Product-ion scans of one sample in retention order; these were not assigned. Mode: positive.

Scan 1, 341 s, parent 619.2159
121.0657:72 147.0793:42 233.1888:65 269.9345:31 331.9608:39 351.9581:56 353.9546:41 393.9725:68 475.9908:58 477.9916:44 491.2758:31 520.0059:37 540.0013:79 558.0076:92 575.1947:37 603.4061:41 604.1999:34 619.2173:100

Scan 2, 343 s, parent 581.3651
155.0658:3 271.1573:3 561.3894:5 581.3647:100

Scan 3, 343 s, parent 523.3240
111.0414:5 172.0685:5 199.0946:5 217.0981:7 411.2025:6 523.3245:100

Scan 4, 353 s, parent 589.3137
112.0514:5 127.0350:11 142.0612:4 155.0681:14 171.0612:7 199.0911:5 215.0902:4 243.1167:10 245.1031:3 259.1130:5 287.1479:3 289.1609:3 361.2430:4 393.1991:3 483.2489:3 485.2568:3 570.3290:3 589.3127:100

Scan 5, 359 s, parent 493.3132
127.0373:7 199.0920:4 200.1140:5 239.2353:11 240.2353:8 257.2461:9 313.2722:27 314.2757:10 331.2816:7 332.2889:7 401.2891:8 493.3133:100

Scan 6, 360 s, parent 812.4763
315.1656:4 361.1917:4 434.2203:5 515.3210:7 690.3576:5 693.4235:7 694.4176:4 695.4223:4 768.4772:3 795.4603:3 796.4646:3 812.4742:100

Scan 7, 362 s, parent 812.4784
288.1541:3 311.2041:2 333.1808:2 372.2286:2 434.2280:4 515.3157:2 598.3508:2 690.3595:4 691.3693:3 693.4184:9 694.4189:4 750.4786:3 751.4871:2 768.4451:2 769.4569:2 794.4670:5 795.4803:2 812.4772:100

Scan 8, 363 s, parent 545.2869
112.0511:5 127.0337:6 243.1184:4 545.2877:100

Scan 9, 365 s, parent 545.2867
215.0820:12 243.1183:6 267.1568:5 349.1609:4 543.3802:5 545.2877:100

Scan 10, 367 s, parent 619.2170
248.9754:37 270.9794:23 341.2296:43 351.9532:26 393.9718:32 413.9768:33 415.9664:50 457.9786:23 475.9838:50 477.9857:65 531.2025:26 540.0084:100 541.0178:32 558.0109:58 616.4185:23 619.2149:99

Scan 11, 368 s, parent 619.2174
245.9317:35 287.9532:33 289.9455:43 331.9565:42 333.9528:61 351.9625:44 393.9705:74 413.9763:82 475.9940:78 477.9860:86 494.0070:26 540.0055:100 541.0039:34 558.0114:65 575.1843:28 577.2048:26 606.2134:54 619.2203:95

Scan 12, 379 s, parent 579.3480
172.0953:4 241.1000:7 415.2505:7 577.3316:6 579.3461:100

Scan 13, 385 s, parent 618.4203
121.0667:9 133.0865:27 147.0810:6 177.1116:15 191.1094:5 233.1908:19 234.1928:7 277.2187:19 278.2174:6 291.9424:5 351.9524:6 403.2289:6 515.3585:10 540.0175:7 543.1888:5 558.0163:6 592.2272:5 618.4201:100

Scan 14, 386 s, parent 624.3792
245.9301:7 289.9435:8 331.9525:7 393.9692:14 394.9756:6 414.9753:5 415.9787:5 477.9859:7 497.1278:6 540.0056:18 607.2032:8 621.2366:9 621.4398:6 622.0289:100 622.2406:9 624.3793:37

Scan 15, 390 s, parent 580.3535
139.0800:4 213.0702:5 309.2036:3 329.1611:4 493.3106:5 577.4028:4 580.3538:100

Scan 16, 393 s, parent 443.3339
133.0808:6 177.1085:4 315.1809:11 424.3506:4 427.3077:8 441.3131:12 443.3335:100

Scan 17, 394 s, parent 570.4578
121.0644:94 129.0561:47 133.0869:51 147.0850:60 150.0527:31 165.0915:66 172.0968:40 209.1263:31 233.1899:66 277.2161:73 321.2346:33 359.2105:44 471.3289:100 553.4343:35 554.4387:37 570.4531:54

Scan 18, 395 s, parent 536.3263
285.1376:11 301.1261:20 449.2870:16 536.3256:100

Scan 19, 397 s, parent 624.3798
289.9409:7 331.9547:5 353.9572:6 373.1790:7 393.9754:6 411.9746:9 413.9793:6 427.3495:6 445.3686:11 446.3683:5 475.9967:6 477.9891:10 539.9988:11 558.0191:8 559.0160:6 621.2596:6 622.0281:100 624.3788:69

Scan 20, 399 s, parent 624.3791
145.0978:8 268.9238:7 271.1518:7 274.9268:7 331.9495:7 393.9774:10 413.9786:12 445.3642:9 475.9873:7 479.0009:6 522.2284:6 540.0054:14 541.0056:7 558.0118:10 621.8322:7 622.0273:100 622.2338:7 624.3788:76

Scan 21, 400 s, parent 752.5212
748.5648:12 752.5196:100

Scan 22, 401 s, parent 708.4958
149.0962:7 363.1973:12 600.3597:11 704.5419:12 706.4729:12 708.4941:100

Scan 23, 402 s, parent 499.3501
109.0482:7 148.0725:12 178.0742:7 262.1300:5 294.1152:4 467.3350:7 468.3303:5 469.3389:12 470.3383:6 497.8311:4 499.3501:100

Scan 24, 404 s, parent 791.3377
133.0906:5 177.1085:6 311.2561:5 676.2618:9 677.2583:6 678.2516:5 679.2636:7 788.4268:8 789.3399:85 791.3381:100

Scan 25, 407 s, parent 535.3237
169.0481:2 185.1363:1 197.0781:3 213.0728:2 257.1099:1 301.1299:1 423.1957:2 475.3031:2 531.3882:2 532.3909:7 533.3908:2 535.3233:100

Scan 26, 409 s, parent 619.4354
125.9894:9 269.9326:7 292.9276:9 329.9535:8 331.9497:10 351.9640:10 391.9826:6 393.9722:9 455.9903:13 477.9880:11 540.0061:25 558.0187:8 616.4792:10 619.4382:100

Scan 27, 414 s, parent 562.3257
103.0245:9 117.0704:8 145.0679:36 147.0465:72 148.0482:12 161.0988:10 189.0928:13 191.0733:18 233.1153:8 235.0991:22 239.0974:14 265.1122:9 321.1753:9 323.1517:10 365.1982:100 366.2001:27 527.2908:9 562.3210:35

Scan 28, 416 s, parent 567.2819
103.0209:1 145.0667:1 147.0490:2 148.0469:1 149.0426:1 189.0949:1 235.1037:1 237.0932:1 365.1988:2 366.1988:1 367.2017:1 564.3261:1 565.3310:1 565.3659:1 567.2817:100

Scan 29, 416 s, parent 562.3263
101.0425:6 103.0206:22 145.0671:26 146.0687:7 147.0473:74 148.0476:8 161.0982:6 189.0950:16 191.0748:19 221.0860:12 235.0987:18 239.0953:15 277.1451:7 321.1718:6 365.1989:100 366.2009:27 367.1964:7 562.3231:27

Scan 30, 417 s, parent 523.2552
145.0686:2 221.1349:1 233.1199:1 322.1808:1 323.1747:1 394.2895:1 509.4021:3 521.3116:2 521.3444:5 523.2552:100

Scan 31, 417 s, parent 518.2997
99.0245:9 103.0208:26 145.0673:54 147.0482:75 148.0474:14 189.0935:35 191.0687:15 191.0903:13 221.0844:14 233.1182:47 239.0966:32 279.1274:8 321.1738:100 322.1750:25 323.1725:12 353.1583:8 483.2608:10 518.2924:14

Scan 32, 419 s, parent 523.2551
234.1246:1 323.1652:2 509.4036:1 521.3477:2 523.2551:100

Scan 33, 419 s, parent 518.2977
145.0673:29 147.0462:16 148.0557:6 149.0424:10 161.0969:10 189.0927:16 221.0804:4 233.1212:14 239.0943:9 240.0904:8 265.1095:7 321.1731:100 322.1747:20 339.1909:6 483.2625:12 485.2801:5 499.3669:5 518.3013:6

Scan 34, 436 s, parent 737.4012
105.0680:3 155.0704:7 156.0724:4 171.0603:13 186.0881:4 188.0694:4 199.0924:10 200.0920:3 215.0870:5 227.1232:4 233.1868:3 271.1492:4 287.1447:6 612.3636:4 717.4294:4 733.4543:3 735.3862:4 737.4003:100

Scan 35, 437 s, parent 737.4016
105.0720:5 127.0368:7 155.0690:4 171.0620:3 177.1158:3 188.0632:4 199.0917:5 200.1007:3 201.0993:3 215.0895:5 217.1005:4 287.1456:6 333.1898:3 716.4172:3 733.4477:6 734.4401:3 735.4092:2 737.4011:100

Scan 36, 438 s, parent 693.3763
113.0568:3 127.0370:5 141.0498:2 142.0594:7 155.0647:7 156.0732:2 171.0628:8 172.0626:3 200.1024:4 215.0870:6 243.1198:11 259.1151:3 459.2655:3 463.2690:3 568.3336:2 589.3117:2 673.4034:2 693.3741:100

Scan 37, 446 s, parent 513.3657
135.0764:5 178.0719:9 248.1167:8 280.0934:6 483.3543:13 513.3665:100

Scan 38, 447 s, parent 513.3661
134.0565:9 248.1124:7 481.3391:5 483.3519:19 484.3566:5 485.3510:4 510.2916:3 511.2884:3 513.3666:100

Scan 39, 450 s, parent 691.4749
105.0692:7 121.0646:3 133.0823:6 139.0741:3 155.0683:4 171.0605:6 259.1166:3 281.1309:3 435.2662:4 467.2189:4 529.3512:3 559.4380:4 673.4057:4 688.4133:6 689.4118:5 691.4747:100

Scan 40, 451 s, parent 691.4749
165.0918:5 171.0636:8 175.1291:4 188.0693:6 261.1227:4 464.2842:4 465.2975:4 567.3304:5 688.4313:11 689.4287:7 691.4739:100

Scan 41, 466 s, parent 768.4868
105.0335:5 121.0628:5 147.0772:3 149.0595:100 150.0634:13 151.0678:3 159.1127:3 163.1054:3 193.0830:3 233.1897:19 234.1907:3 277.2157:8 278.2220:3 321.2387:2 491.2571:3 518.2473:3 751.4437:2 768.4869:74

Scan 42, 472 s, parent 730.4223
149.0595:7 150.0643:5 151.0620:1 177.1109:1 307.2278:1 313.2672:1 347.1427:1 363.1365:1 479.2195:1 523.2606:1 607.3843:1 726.4635:6 727.4609:3 728.4727:1 730.4231:100

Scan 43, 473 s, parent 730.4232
141.0661:3 145.1058:3 149.0619:7 150.0659:9 151.0685:4 265.1560:3 307.2242:7 527.3856:3 607.3741:4 726.4742:3 727.4741:5 728.5120:3 730.4193:100

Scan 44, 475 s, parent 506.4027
124.0756:5 125.1356:3 133.0991:4 156.1001:4 159.1118:4 210.1109:4 211.1118:4 233.2252:13 234.2247:5 313.2516:4 318.2807:7 346.2738:37 347.2771:12 350.3044:4 378.3009:100 379.3029:35 380.3031:4 473.3797:4

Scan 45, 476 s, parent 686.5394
149.0597:76 150.0659:51 187.0348:27 215.0699:42 216.0768:47 234.1929:44 246.0764:44 248.0606:32 271.1483:37 292.0865:44 347.1457:34 563.3597:36 682.4424:33 683.4402:49 686.5352:100

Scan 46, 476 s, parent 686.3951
149.0592:7 150.0628:2 151.0662:2 234.2000:2 243.1189:2 563.3555:3 573.2661:2 613.2980:2 682.4457:3 683.4440:4 684.0845:1 686.3951:100

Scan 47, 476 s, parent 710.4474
115.0796:5 121.0657:5 131.0705:9 149.0618:23 150.0618:7 163.0750:5 165.0871:7 175.0964:5 233.1932:9 299.1926:7 321.2389:5 710.4465:100

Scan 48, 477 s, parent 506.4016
121.1005:8 210.1120:5 233.2247:14 318.2798:13 346.2737:48 347.2766:10 378.3001:100 379.3012:24 380.3082:13 390.2980:8 471.3068:6 503.3802:19 504.3770:6

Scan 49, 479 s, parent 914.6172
143.1426:2 175.0966:3 206.0731:2 355.1931:2 518.2283:2 631.2570:2 787.5587:4 882.5910:7 883.5938:6 884.5936:2 914.6169:100

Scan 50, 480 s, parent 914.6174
143.1411:6 787.5602:4 788.5549:6 882.5914:13 883.5941:9 884.5832:4 914.6197:100

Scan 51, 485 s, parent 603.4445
235.1632:5 305.2435:9 370.3095:6 475.2115:18 476.2209:6 500.2215:6 501.2280:7 502.2324:10 545.2231:8 546.2151:5 547.2364:15 548.2440:7 601.4219:8 603.4434:100

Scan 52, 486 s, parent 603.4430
473.1904:8 475.2102:9 499.2203:6 502.2374:5 545.2166:13 546.2197:7 547.2324:11 601.4021:7 603.4432:100

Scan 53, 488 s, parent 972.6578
487.2998:9 511.3006:11 512.3043:5 845.5914:3 846.5826:3 940.6337:4 941.6252:3 942.6444:3 969.5517:3 970.5999:3 972.6592:100

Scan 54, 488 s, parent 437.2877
263.2405:4 337.2723:4 421.3183:5 437.2880:100

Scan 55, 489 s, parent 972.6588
169.1005:2 206.0809:3 279.2254:3 290.1384:3 487.3000:28 488.3004:8 511.3024:53 511.4296:4 512.3084:8 513.3080:3 695.5036:3 845.6011:4 940.6301:8 941.6437:5 942.6448:3 969.5576:3 972.6584:100

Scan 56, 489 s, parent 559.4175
135.1103:2 220.0993:2 495.3474:2 525.3676:2 527.3917:2 540.4376:2 540.5139:2 557.3921:11 559.4178:100

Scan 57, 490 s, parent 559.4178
525.3646:2 557.3924:11 559.4177:100

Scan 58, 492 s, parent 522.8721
97.0628:8 107.0852:22 121.1037:7 135.1151:8 177.1134:6 191.1763:8 233.2274:23 279.2019:9 291.1236:7 318.2795:17 333.1827:9 345.2443:11 346.2732:100 347.2772:21 378.3008:12 473.3714:41 474.3761:10 497.3677:7

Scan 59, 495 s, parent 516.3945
513.3073:22 516.3938:100

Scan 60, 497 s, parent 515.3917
512.3070:8 513.3080:5 515.3915:100

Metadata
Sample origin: Cyanobacteria
MS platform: maXis
Study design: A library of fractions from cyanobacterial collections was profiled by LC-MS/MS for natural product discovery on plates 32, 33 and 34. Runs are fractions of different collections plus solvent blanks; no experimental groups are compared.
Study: Cyanobacteria Plate 32 33 34
Keywords: cyanobacterial extracts
Accession: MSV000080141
